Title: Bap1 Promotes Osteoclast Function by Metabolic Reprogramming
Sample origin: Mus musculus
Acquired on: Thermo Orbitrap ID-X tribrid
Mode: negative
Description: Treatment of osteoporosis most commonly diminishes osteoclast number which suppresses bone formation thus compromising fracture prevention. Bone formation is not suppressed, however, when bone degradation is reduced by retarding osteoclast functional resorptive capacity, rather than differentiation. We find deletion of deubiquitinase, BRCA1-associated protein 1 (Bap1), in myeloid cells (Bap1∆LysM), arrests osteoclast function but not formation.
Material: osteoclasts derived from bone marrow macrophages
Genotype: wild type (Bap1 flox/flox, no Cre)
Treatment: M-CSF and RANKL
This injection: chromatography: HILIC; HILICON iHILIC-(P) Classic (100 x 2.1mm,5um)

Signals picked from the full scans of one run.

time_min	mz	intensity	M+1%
11.83	150.962	8.3e4	-
11.83	246.981	6.8e4	5
11.83	84.991	6.6e4	-
11.86	100.986	1.8e6	1
11.86	122.968	7.1e5	-
11.86	244.906	3.2e5	-
11.86	160.949	2.1e5	-
11.86	182.931	1.8e5	-
11.86	84.991	7.7e4	-
11.86	178.934	6.5e4	-
11.86	375.869	6.3e4	11
11.89	116.960	4.7e5	-
11.89	180.952	1.8e5	3
11.89	141.017	1.4e5	3
11.89	408.855	1.1e5	-
11.89	355.872	1.0e5	-
11.89	456.835	8.4e4	3
11.89	100.985	6.4e4	-
11.89	522.808	6.3e4	-
11.92	144.975	1.3e6	2
11.92	160.949	5.4e5	-
11.92	310.878	4.4e5	2
11.92	350.870	3.0e5	4
11.92	416.842	2.5e5	3
11.92	286.916	1.8e5	4
11.92	326.909	1.3e5	-
11.92	392.881	8.0e4	-
11.95	204.913	6.4e5	2
11.95	244.906	6.0e5	2
11.95	99.007	2.4e5	-
11.95	220.887	1.7e5	-
11.95	178.934	1.7e5	-
11.95	220.945	1.1e5	-
11.95	366.844	1.0e5	-
11.95	432.816	8.4e4	-
11.98	144.975	8.4e5	-
11.98	182.931	4.7e5	2
11.98	326.851	1.5e5	-
11.98	158.970	6.8e4	-
12.00	100.986	1.3e6	-
12.00	116.959	5.3e5	1
12.00	260.880	2.0e5	2
12.00	138.941	1.8e5	-
12.00	180.952	1.7e5	3
12.12	100.986	6.8e5	-
12.15	156.946	8.6e4	-
12.25	116.960	2.8e5	-
12.25	100.986	2.6e5	-
12.25	144.975	1.6e5	-
12.25	91.022	1.3e5	-
12.31	100.986	3.0e5	-
12.31	174.957	2.6e5	-
12.31	156.946	1.8e5	-
12.34	94.981	1.9e5	-
12.57	156.946	2.0e5	-
12.60	174.957	3.0e5	-
12.60	255.233	1.3e5	-
12.69	100.986	6.6e4	-
12.79	91.022	1.4e5	-
12.85	156.946	2.1e5	-
12.92	94.981	1.9e5	-
12.98	174.957	3.1e5	-
12.98	156.946	2.1e5	-
13.01	255.233	1.4e5	-
13.24	255.233	1.4e5	-
13.30	91.022	1.5e5	-
13.34	94.981	1.8e5	-
13.40	255.233	1.4e5	-
13.56	156.946	2.0e5	-
13.72	91.022	1.4e5	-
13.75	174.957	3.1e5	-
13.75	156.946	2.2e5	-
13.78	91.022	1.4e5	-
13.82	94.981	1.6e5	-
13.92	156.946	2.3e5	-
13.95	94.981	1.7e5	-
13.98	174.957	3.4e5	-
14.17	156.946	2.2e5	-
14.21	255.233	1.3e5	-
14.37	94.981	1.6e5	-
14.76	91.022	1.3e5	-
15.05	174.957	2.6e5	-
15.05	255.233	1.3e5	-
15.08	94.981	1.5e5	-
15.08	91.022	1.4e5	-
15.15	94.981	1.5e5	-
15.34	91.022	1.5e5	-
15.37	174.957	2.6e5	-
15.37	156.946	1.8e5	-
15.41	255.233	1.4e5	-
15.54	156.946	1.8e5	-
15.57	94.981	1.5e5	-
15.70	91.022	1.5e5	-
15.73	94.981	1.6e5	-
15.79	255.233	1.3e5	-
15.86	91.022	1.3e5	-
